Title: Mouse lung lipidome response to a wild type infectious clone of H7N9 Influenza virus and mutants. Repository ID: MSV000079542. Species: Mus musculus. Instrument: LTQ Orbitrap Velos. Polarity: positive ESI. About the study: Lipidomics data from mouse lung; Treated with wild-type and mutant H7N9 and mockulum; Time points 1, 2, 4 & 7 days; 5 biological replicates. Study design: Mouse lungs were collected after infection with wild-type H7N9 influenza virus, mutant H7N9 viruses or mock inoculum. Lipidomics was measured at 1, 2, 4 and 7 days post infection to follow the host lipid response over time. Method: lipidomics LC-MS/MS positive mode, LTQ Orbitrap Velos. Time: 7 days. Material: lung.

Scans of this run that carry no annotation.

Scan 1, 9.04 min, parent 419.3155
[245.093,100]
[189.031,59]
[149.023,40]
[273.852,4]
[404.423,4]
[98.082,4]
[261.897,4]
[95.058,4]
[145.958,4]
[198.968,4]
[116.066,4]
[225.975,4]
[128.056,4]
[189.010,4]

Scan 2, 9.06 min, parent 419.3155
[275.096,100]
[127.099,68]
[301.123,48]
[293.151,32]
[401.162,21]
[148.989,18]
[85.119,17]
[374.295,17]
[245.098,15]
[265.310,7]
[363.167,6]
[361.190,6]
[355.992,6]
[401.993,6]

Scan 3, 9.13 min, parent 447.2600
[431.050,100]
[289.163,86]
[141.076,50]
[307.205,31]
[429.373,18]
[402.307,10]
[99.062,9]
[273.220,9]
[384.235,7]
[149.060,7]
[401.347,6]
[342.875,5]
[387.017,4]
[388.318,4]

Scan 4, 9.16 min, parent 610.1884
[355.070,100]
[285.010,29]
[221.084,26]
[299.062,18]
[149.045,16]
[281.051,14]
[239.095,14]
[400.984,10]
[415.036,10]
[115.123,9]
[481.175,7]
[418.995,5]
[344.976,5]
[266.999,5]

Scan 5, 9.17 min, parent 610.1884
[355.051,100]
[425.349,15]
[481.300,12]
[592.310,8]
[371.141,6]
[281.040,6]
[355.671,5]
[577.233,5]
[221.090,5]
[593.123,4]
[565.445,4]

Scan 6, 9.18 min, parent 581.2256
[195.036,100]
[116.968,27]
[452.167,11]
[451.167,6]
[395.101,4]
[396.101,3]
[387.193,3]
[115.060,3]
[136.003,3]
[305.975,3]
[299.733,3]
[554.372,3]
[142.140,3]
[109.934,2]

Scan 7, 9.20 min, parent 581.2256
[194.955,100]
[452.204,27]
[536.169,18]
[563.378,12]
[451.220,11]
[518.246,8]
[523.444,6]
[537.981,5]
[521.372,5]
[500.277,4]
[525.239,4]
[572.999,4]
[562.645,4]
[571.993,4]

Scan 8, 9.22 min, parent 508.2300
[463.116,100]
[490.438,79]
[421.399,51]
[445.339,34]
[491.316,24]
[450.287,14]
[448.340,14]
[123.139,13]
[378.355,11]
[183.979,11]
[489.529,9]
[473.451,9]
[463.959,8]
[453.224,8]

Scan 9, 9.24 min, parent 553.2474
[495.257,100]
[536.228,77]
[535.243,53]
[371.194,21]
[490.272,19]
[508.241,16]
[221.082,16]
[446.262,14]
[223.103,13]
[222.065,13]
[297.298,10]
[479.356,10]
[517.379,10]
[445.530,9]

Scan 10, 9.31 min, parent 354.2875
[103.046,100]
[175.014,71]
[337.189,35]
[336.269,12]
[309.238,7]
[255.104,3]
[267.064,2]

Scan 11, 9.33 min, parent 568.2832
[495.206,100]
[523.206,64]
[550.192,31]
[505.420,29]
[551.220,23]
[494.568,17]
[427.330,16]
[487.134,15]
[559.984,12]
[533.439,12]
[407.409,12]
[344.296,11]
[481.492,10]
[469.465,8]

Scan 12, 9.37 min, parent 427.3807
[269.147,100]
[287.245,30]
[128.918,18]
[409.288,8]
[382.308,5]
[111.057,5]
[268.281,3]
[141.040,3]
[410.321,2]
